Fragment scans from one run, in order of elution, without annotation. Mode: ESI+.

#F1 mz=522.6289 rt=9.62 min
strong (>30%): 165.011 252.888 269.193 390.900 472.038 485.371 490.815 498.508 518.304 518.833 519.352 519.536 519.848 520.578

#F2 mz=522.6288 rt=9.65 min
strong (>30%): 153.986 184.889 197.103 265.168 270.316 301.713 303.951 373.088 388.856 409.037 430.913 441.789 485.783 520.452

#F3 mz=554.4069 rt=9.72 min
strong (>30%): 199.096 215.150 314.242 330.736 362.926 416.870 417.242 509.555 543.371 543.890 551.354 551.830 552.364 552.407

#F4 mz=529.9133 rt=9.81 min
strong (>30%): 155.960 177.109 226.955 256.968 295.861 321.180 329.234 387.198 444.190 521.370 521.862 527.290 527.393 528.399

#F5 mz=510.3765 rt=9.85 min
strong (>30%): 508.581
medium (5-30%): 133.082 177.105 188.104 226.953 254.140 276.154 373.221 442.865 500.862 507.324 507.561 507.862 508.813

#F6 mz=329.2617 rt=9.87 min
strong (>30%): 101.012 114.118 184.210 197.019 213.189 235.053 245.957 285.276 286.101 286.282 286.320 286.346 290.887 305.298

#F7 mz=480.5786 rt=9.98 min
strong (>30%): 140.966 200.062 201.077 228.229 255.099 257.307 285.273 322.862 327.953 367.921 441.286 446.277 464.527 477.763

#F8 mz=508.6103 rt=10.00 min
strong (>30%): 162.947 184.892 226.952 252.916 287.952 318.791 332.942 373.815 381.193 399.214 425.186 437.249 442.291 506.564

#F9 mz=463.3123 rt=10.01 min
strong (>30%): 208.010 215.033 242.278 255.086 270.323 382.259 386.293 395.172 405.233 438.786 455.319 456.284 456.837 461.135

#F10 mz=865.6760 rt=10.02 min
strong (>30%): 226.951 294.937 430.909 566.882 592.814
medium (5-30%): 242.936 320.858 371.230 395.208 437.178 441.291 498.894 528.794 728.805

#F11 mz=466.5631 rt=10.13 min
strong (>30%): 127.151 133.083 184.889 198.980 214.117 227.949 242.282 243.289 262.843 264.941 265.961 267.116 329.248 463.776

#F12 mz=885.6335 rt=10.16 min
strong (>30%): 413.265 495.299
medium (5-30%): 414.272 494.564 495.570 496.301 497.307
weak (<5%): 226.951 250.945 301.137 415.273 429.232 496.567 498.305

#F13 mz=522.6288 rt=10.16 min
strong (>30%): 184.881 240.902 270.315 306.123 320.874 413.264
medium (5-30%): 130.160 174.859 189.018 260.924 306.893 389.893 474.328 520.585

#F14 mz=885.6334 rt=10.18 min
strong (>30%): 494.564 495.298 495.566
medium (5-30%): 226.946 269.882 413.263 414.264 422.882 487.140 492.547 493.455 494.707 496.305 496.575

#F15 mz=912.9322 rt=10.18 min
strong (>30%): 522.597 523.598
medium (5-30%): 226.949 413.263 451.385 521.583 524.599 524.661 608.023 910.650
weak (<5%): 158.961 442.133 520.585 909.645

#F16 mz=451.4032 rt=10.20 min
strong (>30%): 413.264
medium (5-30%): 171.003 200.944 302.138 411.136 413.187 413.310 414.263 449.224 449.411 449.768
weak (<5%): 214.041 305.148 353.328

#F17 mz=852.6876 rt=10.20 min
strong (>30%): 462.355 463.357
medium (5-30%): 226.946 362.919 380.355 413.269 464.356 466.532 467.539
weak (<5%): 218.923 288.912 406.107 447.892 646.821

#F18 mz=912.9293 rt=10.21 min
strong (>30%): 522.592 523.597
medium (5-30%): 226.950 336.927 362.936 394.160 431.272 494.892 517.110 524.606 545.278 702.857 753.141 776.821

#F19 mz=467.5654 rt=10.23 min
strong (>30%): 149.022 228.956 241.037 242.279 265.963 307.102 352.804 386.273 403.160 424.328 429.307 450.334 464.359 465.354

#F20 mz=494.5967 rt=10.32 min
strong (>30%): 226.949 455.349
medium (5-30%): 158.967 254.282 270.317 288.917 362.924 395.215 413.267 430.945 463.269 491.537 492.294 492.542

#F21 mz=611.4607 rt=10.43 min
strong (>30%): 209.080 213.128 226.948 240.905 285.815 325.066 338.368 363.942 525.304 564.268 571.554 576.377 593.879 608.435

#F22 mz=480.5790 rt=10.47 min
strong (>30%): 144.995 184.892 242.918 285.825 327.146 364.887 414.270 441.124 441.291 441.768 445.285 459.427 478.276 478.426

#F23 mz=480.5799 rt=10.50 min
strong (>30%): 228.264 256.299 280.889 302.100 314.170 317.176 361.144 365.260 450.816 455.693 462.135 477.318 478.310 478.476

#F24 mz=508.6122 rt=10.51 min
strong (>30%): 158.965 176.024 216.922 226.949 256.273 308.885 334.120 346.233 346.790 372.170 377.781 442.885 464.933 471.328

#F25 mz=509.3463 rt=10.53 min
strong (>30%): 507.330
medium (5-30%): 127.108 158.962 184.885 199.061 210.105 306.898 347.783 372.158 465.543 467.477 492.442 506.559 507.800

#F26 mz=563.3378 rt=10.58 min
strong (>30%): 158.959 226.946 227.949 362.926 363.926 430.910 447.217 535.255 536.268 536.316 537.292 561.392
medium (5-30%): 522.551 524.331

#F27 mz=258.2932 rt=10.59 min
strong (>30%): 79.907 92.054 113.055 148.998 164.870 188.984 190.976 216.131 226.050 256.298

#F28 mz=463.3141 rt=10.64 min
strong (>30%): 111.043 158.961 183.064 189.045 226.951 283.163 326.949 346.934 353.269 393.210 420.320 428.224 460.772 461.178

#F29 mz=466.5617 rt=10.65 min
strong (>30%): 177.114 226.953 242.281 257.128 283.173 412.304 423.374 463.280 463.774 464.272 464.780
medium (5-30%): 135.111 275.166 460.174

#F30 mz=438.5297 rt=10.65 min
strong (>30%): 183.032 285.300 301.173 301.219 303.115 314.210 315.168 322.891 340.352 369.216 371.161 381.209 423.812 434.462

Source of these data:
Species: Cyanobacteria
Acquired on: maXis
Preparation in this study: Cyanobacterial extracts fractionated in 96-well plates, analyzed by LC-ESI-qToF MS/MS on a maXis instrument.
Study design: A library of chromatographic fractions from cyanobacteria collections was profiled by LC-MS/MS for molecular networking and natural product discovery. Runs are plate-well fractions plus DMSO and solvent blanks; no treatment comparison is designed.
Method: LC-ESI-qToF MS/MS, maXis
Dataset: Cyanobacteria
